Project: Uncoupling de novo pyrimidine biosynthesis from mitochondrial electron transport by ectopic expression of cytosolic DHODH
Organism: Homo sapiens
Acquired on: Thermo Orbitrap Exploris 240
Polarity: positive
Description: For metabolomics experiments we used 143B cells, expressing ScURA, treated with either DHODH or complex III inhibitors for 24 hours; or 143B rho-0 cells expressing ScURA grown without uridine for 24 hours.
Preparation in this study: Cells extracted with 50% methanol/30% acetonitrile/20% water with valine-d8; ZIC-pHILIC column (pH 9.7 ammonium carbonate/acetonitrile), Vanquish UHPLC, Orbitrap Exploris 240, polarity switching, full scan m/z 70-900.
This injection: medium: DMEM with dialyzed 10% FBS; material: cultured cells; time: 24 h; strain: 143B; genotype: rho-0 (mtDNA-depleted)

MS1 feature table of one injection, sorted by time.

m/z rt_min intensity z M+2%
79.230 6.64 5.2e5 - -
551.062 6.64 4.9e5 - -
393.051 6.64 4.9e5 - -
79.008 6.64 4.6e5 - -
418.554 6.64 4.2e5 - -
497.060 6.64 3.8e5 - -
417.555 6.64 2.7e5 - -
658.067 6.64 2.7e5 - -
556.054 6.64 2.5e5 1 20
187.126 6.64 2.2e5 - -
232.044 6.64 2.2e5 - -
365.550 6.64 2.1e5 - -
337.051 6.64 1.9e5 - -
503.051 6.64 1.9e5 - -
603.066 6.64 1.8e5 - -
656.070 6.64 1.6e5 - -
310.550 6.64 1.3e5 - -
392.052 6.64 1.0e5 - -
79.896 6.64 9.2e4 - -
715.105 6.64 6.5e4 - -
715.101 6.64 6.3e4 - -
343.042 6.64 5.6e4 - -
79.452 6.66 4.3e5 - -
344.041 6.66 4.1e5 - -
607.060 6.66 4.0e5 1 54
339.048 6.66 3.6e5 - -
605.063 6.66 3.5e5 - -
442.060 6.66 3.5e5 - -
79.674 6.66 2.4e5 - -
311.548 6.66 2.1e5 - -
389.056 6.66 1.9e5 - -
341.045 6.66 1.8e5 - -
715.048 6.66 1.7e5 - -
874.074 6.66 1.7e5 1 59
394.049 6.66 1.1e5 - -
473.554 6.66 1.0e5 - -
871.078 6.66 9.3e4 - -
397.045 6.66 8.5e4 - -
346.038 6.66 8.1e4 - -
553.557 6.66 7.7e4 - -
452.045 6.66 7.7e4 - -
611.054 6.66 7.6e4 - -
178.040 6.66 7.2e4 - -
666.055 6.66 5.9e4 - -
501.054 6.67 3.7e5 - -
312.547 6.67 1.9e5 - -
723.052 6.67 1.8e5 - -
711.054 6.67 1.8e5 - -
604.065 6.67 1.6e5 - -
416.557 6.67 1.2e5 - -
664.058 6.67 1.1e5 - -
88.064 6.67 7.6e4 - -
180.038 6.67 6.7e4 - -
715.033 6.67 6.6e4 - -
271.227 6.69 1.9e5 - -
872.077 6.69 1.1e5 - -
549.065 6.69 1.0e5 - -
551.561 6.69 5.9e4 - -
176.971 6.70 2.9e5 - -
116.071 6.72 8.9e5 - -
220.935 6.72 1.2e5 - -
299.258 6.72 1.2e5 - -
147.065 6.72 7.2e4 - -
254.069 6.72 5.9e4 - -
195.123 6.73 6.6e5 - -
183.086 6.73 3.7e5 - -
220.118 6.73 2.0e5 - -
380.112 6.73 1.9e5 - -
255.107 6.73 1.7e5 - -
212.089 6.73 1.7e5 - -
165.076 6.73 1.2e5 - -
269.040 6.73 1.1e5 - -
193.082 6.73 8.5e4 - -
129.055 6.73 8.3e4 - -
142.948 6.73 7.2e4 - -
289.049 6.73 6.9e4 - -
285.206 6.73 5.6e4 - -
133.061 6.75 2.7e5 - -
272.134 6.75 2.0e5 - -
282.118 6.75 1.4e5 - -
279.119 6.75 1.4e5 - -
716.027 6.75 9.9e4 - -
354.036 6.75 7.5e4 - -
204.123 6.75 6.8e4 - -
722.017 6.75 6.7e4 - -
76.039 6.75 6.7e4 - -
264.108 6.75 6.2e4 - -
410.041 6.75 5.9e4 - -
156.984 6.75 5.6e4 - -
277.089 6.77 5.7e5 - -
385.129 6.77 2.1e5 1 -
300.165 6.77 2.0e5 - -
240.143 6.77 1.5e5 - -
718.023 6.77 1.2e5 - -
177.025 6.77 1.1e5 - -
720.020 6.77 1.0e5 - -
293.063 6.77 8.1e4 - -
226.107 6.77 7.2e4 - -
290.002 6.77 6.6e4 - -
82.945 6.77 6.2e4 - -
